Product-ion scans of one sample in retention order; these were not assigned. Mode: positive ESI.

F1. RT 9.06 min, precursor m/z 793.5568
184.0746 ... 100, 185.0796 ... 19, 359.9191 ... 15, 382.2104 ... 15, 577.5023 ... 17, 644.3935 ... 16, 654.4742 ... 16, 733.4791 ... 40, 734.5962 ... 26, 745.4670 ... 25, 779.5261 ... 17, 782.5565 ... 34, 783.5626 ... 44, 791.6545 ... 44

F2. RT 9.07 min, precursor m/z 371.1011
250.9676 ... 13, 265.0163 ... 10, 266.9956 ... 66, 267.0514 ... 8, 268.0070 ... 11, 268.9726 ... 13, 269.9751 ... 11, 281.0472 ... 11, 283.0222 ... 12, 285.0079 ... 100, 286.0081 ... 20, 287.0074 ... 21, 299.0633 ... 65, 303.0220 ... 17

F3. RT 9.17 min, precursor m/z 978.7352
193.1995 ... 19, 218.1380 ... 15, 263.1638 ... 19, 283.2640 ... 100, 309.2787 ... 83, 310.2854 ... 36, 371.2192 ... 13, 403.2535 ... 13, 640.5200 ... 13, 783.6161 ... 20, 786.4947 ... 15, 864.5786 ... 15, 887.3849 ... 17, 960.7552 ... 15

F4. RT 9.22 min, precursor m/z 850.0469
247.1010 ... 9, 274.0598 ... 6, 275.1145 ... 31, 305.9810 ... 7, 415.0380 ... 7, 510.2339 ... 6, 575.5041 ... 93, 576.5048 ... 24, 577.5223 ... 8, 790.7252 ... 8, 808.0019 ... 100, 809.0003 ... 21, 846.6427 ... 6, 847.6444 ... 12

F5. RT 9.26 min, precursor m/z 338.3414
181.1568 ... 16, 191.1774 ... 29, 198.1848 ... 28, 205.1986 ... 16, 219.2108 ... 18, 237.2227 ... 16, 240.2293 ... 28, 256.2614 ... 58, 265.2538 ... 18, 296.3375 ... 39, 297.3324 ... 21, 303.3104 ... 26, 321.3145 ... 55, 338.3447 ... 100

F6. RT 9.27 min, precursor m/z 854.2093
283.0196 ... 62, 299.0645 ... 25, 355.0684 ... 73, 356.0721 ... 20, 357.0554 ... 40, 359.0304 ... 71, 360.0286 ... 22, 415.0346 ... 53, 416.0377 ... 30, 429.0876 ... 21, 575.5028 ... 100, 576.5053 ... 59, 577.5165 ... 24, 808.0043 ... 22

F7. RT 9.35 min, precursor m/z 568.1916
223.0624 ... 37, 225.0422 ... 34, 237.0768 ... 100, 281.0498 ... 18, 281.2934 ... 17, 282.2791 ... 21, 285.0096 ... 30, 299.0600 ... 73, 300.0576 ... 21, 301.0579 ... 16, 310.3098 ... 30, 355.0697 ... 35, 356.0711 ... 12, 359.0278 ... 21

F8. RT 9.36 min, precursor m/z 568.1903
223.0631 ... 21, 237.0781 ... 94, 238.0818 ... 15, 281.0485 ... 46, 282.2752 ... 43, 285.0096 ... 32, 299.0610 ... 100, 300.0705 ... 18, 301.0583 ... 16, 310.3096 ... 55, 311.3135 ... 16, 344.9775 ... 19, 355.0688 ... 37, 356.0642 ... 19

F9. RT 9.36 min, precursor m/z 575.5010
193.1263 ... 10, 211.1470 ... 13, 226.2130 ... 14, 237.0818 ... 15, 239.0814 ... 14, 294.2735 ... 12, 308.2889 ... 100, 309.3002 ... 19, 318.2858 ... 11, 335.0705 ... 16, 406.2256 ... 11, 458.3869 ... 16, 557.4608 ... 12, 573.1456 ... 15

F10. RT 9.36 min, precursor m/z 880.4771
275.1129 ... 13, 283.0272 ... 10, 286.9888 ... 12, 303.9825 ... 8, 305.9803 ... 100, 306.9863 ... 19, 308.2205 ... 9, 490.1420 ... 11, 575.4969 ... 18, 576.5120 ... 9, 599.4921 ... 10, 819.7552 ... 11, 878.7543 ... 23, 878.8032 ... 8

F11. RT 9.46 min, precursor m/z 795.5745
184.0738 ... 100, 502.3296 ... 13, 575.5085 ... 8, 601.5145 ... 11, 623.5052 ... 21, 624.5086 ... 12, 747.4924 ... 35, 748.4999 ... 25, 780.5554 ... 9, 784.5841 ... 66, 785.5822 ... 38, 792.5338 ... 8, 792.6830 ... 10, 793.5967 ... 27

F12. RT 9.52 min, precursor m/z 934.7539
199.1391 ... 11, 283.2623 ... 98, 284.2621 ... 27, 285.2726 ... 13, 286.0042 ... 11, 309.2766 ... 100, 310.2809 ... 27, 338.2491 ... 12, 356.0600 ... 12, 358.2087 ... 11, 624.5127 ... 11, 806.5609 ... 23, 932.6835 ... 32, 933.1877 ... 61

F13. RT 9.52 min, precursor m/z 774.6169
184.0717 ... 79, 185.0770 ... 8, 362.3416 ... 6, 423.6898 ... 5, 484.2570 ... 7, 504.3452 ... 5, 575.5085 ... 5, 576.5106 ... 6, 589.5227 ... 7, 693.9905 ... 5, 771.5757 ... 7, 771.7458 ... 7, 772.6095 ... 19, 774.6190 ... 100

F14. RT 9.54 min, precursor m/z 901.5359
184.0738 ... 38, 268.0021 ... 15, 281.9825 ... 21, 283.9988 ... 100, 305.9818 ... 59, 307.1452 ... 18, 504.3503 ... 23, 601.5206 ... 42, 602.5444 ... 19, 623.2736 ... 40, 624.4938 ... 18, 625.2709 ... 16, 784.5804 ... 32, 898.7120 ... 14

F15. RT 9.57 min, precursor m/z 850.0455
223.0639 ... 7, 275.1147 ... 17, 276.1229 ... 7, 285.0020 ... 7, 299.0603 ... 17, 355.0706 ... 23, 359.0220 ... 7, 371.1008 ... 14, 372.1076 ... 6, 575.5044 ... 20, 577.5178 ... 8, 734.5933 ... 7, 808.0005 ... 100, 808.9992 ... 14

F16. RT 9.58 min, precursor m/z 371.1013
225.0442 ... 36, 226.0416 ... 24, 229.0034 ... 32, 250.9638 ... 14, 266.9978 ... 80, 268.9789 ... 60, 281.0501 ... 29, 283.0315 ... 18, 285.0111 ... 100, 286.0133 ... 45, 287.0075 ... 17, 299.0617 ... 51, 303.0147 ... 37, 358.0657 ... 13

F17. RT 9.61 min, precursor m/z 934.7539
283.2628 ... 93, 284.2657 ... 24, 309.2784 ... 100, 310.2780 ... 9, 933.1873 ... 14, 934.7579 ... 8

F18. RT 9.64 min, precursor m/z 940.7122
281.0100 ... 8, 283.2615 ... 15, 284.2663 ... 18, 285.2655 ... 8, 309.2816 ... 17, 324.9930 ... 25, 326.0072 ... 12, 363.1241 ... 7, 575.5002 ... 7, 868.7030 ... 7, 936.7614 ... 7, 937.7438 ... 8, 938.7638 ... 11, 940.7139 ... 100

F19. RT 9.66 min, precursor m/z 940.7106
184.0754 ... 8, 217.1027 ... 10, 283.2660 ... 13, 284.2604 ... 14, 285.2648 ... 9, 308.2909 ... 11, 309.2863 ... 17, 324.9977 ... 23, 366.3662 ... 7, 487.3020 ... 7, 575.5165 ... 8, 784.6263 ... 8, 936.7603 ... 11, 940.7144 ... 100

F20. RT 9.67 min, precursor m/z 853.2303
223.0608 ... 52, 225.0463 ... 30, 299.0608 ... 62, 355.0690 ... 100, 356.0729 ... 41, 357.0697 ... 32, 359.0269 ... 22, 429.0905 ... 57, 430.0941 ... 25, 575.4974 ... 36, 807.9968 ... 50, 808.9940 ... 24, 849.7602 ... 45, 850.7585 ... 36

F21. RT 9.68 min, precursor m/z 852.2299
223.0634 ... 39, 225.0436 ... 11, 281.0517 ... 15, 299.0626 ... 44, 300.0594 ... 12, 355.0685 ... 100, 356.0717 ... 25, 357.0680 ... 12, 359.0272 ... 22, 371.1045 ... 14, 429.0898 ... 32, 575.5020 ... 12, 808.0067 ... 21, 849.7600 ... 25

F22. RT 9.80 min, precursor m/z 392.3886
191.1759 ... 8, 211.1486 ... 6, 219.2159 ... 15, 251.2306 ... 6, 275.2694 ... 6, 276.0674 ... 6, 280.9215 ... 3, 293.2800 ... 25, 310.3104 ... 19, 333.2481 ... 5, 344.3270 ... 5, 372.2419 ... 7, 390.3409 ... 9, 392.3850 ... 100

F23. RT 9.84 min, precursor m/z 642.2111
223.0634 ... 27, 225.0421 ... 14, 237.0793 ... 78, 266.9986 ... 19, 281.0512 ... 18, 285.0110 ... 40, 286.0088 ... 12, 299.0613 ... 55, 300.0636 ... 15, 341.0202 ... 15, 355.0692 ... 100, 356.0700 ... 43, 357.0687 ... 18, 359.0276 ... 27

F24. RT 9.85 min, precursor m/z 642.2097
223.0632 ... 21, 225.0421 ... 10, 237.0799 ... 60, 267.0013 ... 11, 281.0536 ... 16, 285.0099 ... 36, 299.0615 ... 47, 300.0609 ... 13, 301.0600 ... 10, 355.0699 ... 100, 356.0710 ... 28, 357.0681 ... 21, 359.0286 ... 25, 373.0815 ... 9

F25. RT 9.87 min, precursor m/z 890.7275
283.2638 ... 100, 284.2653 ... 15, 289.1292 ... 10, 296.1957 ... 8, 309.2786 ... 89, 310.2813 ... 21, 381.2484 ... 7, 539.2400 ... 21, 591.2623 ... 8, 608.2665 ... 7, 609.2697 ... 26, 610.2723 ... 11, 887.5752 ... 10, 888.5640 ... 11

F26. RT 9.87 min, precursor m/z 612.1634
222.1943 ... 17, 223.0661 ... 48, 224.1989 ... 23, 225.0415 ... 45, 239.0950 ... 32, 266.9955 ... 17, 281.0494 ... 26, 285.0113 ... 62, 299.0624 ... 96, 300.0582 ... 38, 308.2898 ... 20, 355.0719 ... 100, 356.0754 ... 44, 362.3466 ... 74

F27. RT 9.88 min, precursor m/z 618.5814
182.1589 ... 4, 237.2231 ... 6, 336.3283 ... 100, 337.3288 ... 15, 362.3424 ... 5, 363.3471 ... 6, 364.3563 ... 100, 365.3586 ... 25, 366.3567 ... 9, 616.5638 ... 8

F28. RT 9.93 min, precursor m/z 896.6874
217.1076 ... 8, 283.9946 ... 10, 285.2665 ... 8, 309.2741 ... 6, 310.2778 ... 14, 539.2427 ... 64, 540.2463 ... 45, 541.2405 ... 10, 615.2561 ... 15, 616.2596 ... 9, 893.7219 ... 27, 894.5613 ... 7, 894.7374 ... 14, 896.6898 ... 100

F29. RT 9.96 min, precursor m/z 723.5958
241.2432 ... 10, 265.2527 ... 9, 362.3369 ... 8, 460.3623 ... 41, 461.3654 ... 8, 475.3823 ... 11, 498.3746 ... 13, 499.3762 ... 8, 578.5167 ... 11, 579.5164 ... 11, 720.5692 ... 9, 720.6442 ... 9, 721.5380 ... 9, 723.6010 ... 100

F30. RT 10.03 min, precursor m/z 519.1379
177.0708 ... 17, 239.0978 ... 22, 266.9987 ... 17, 281.0497 ... 45, 281.1693 ... 16, 282.0500 ... 27, 283.0251 ... 19, 283.0537 ... 16, 285.0200 ... 18, 289.2817 ... 16, 299.0594 ... 100, 344.9734 ... 20, 359.0234 ... 24, 516.4544 ... 37

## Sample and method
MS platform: maXis
This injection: method: C18 reversed phase, ESI, maXis Q-TOF; run type: blank
Data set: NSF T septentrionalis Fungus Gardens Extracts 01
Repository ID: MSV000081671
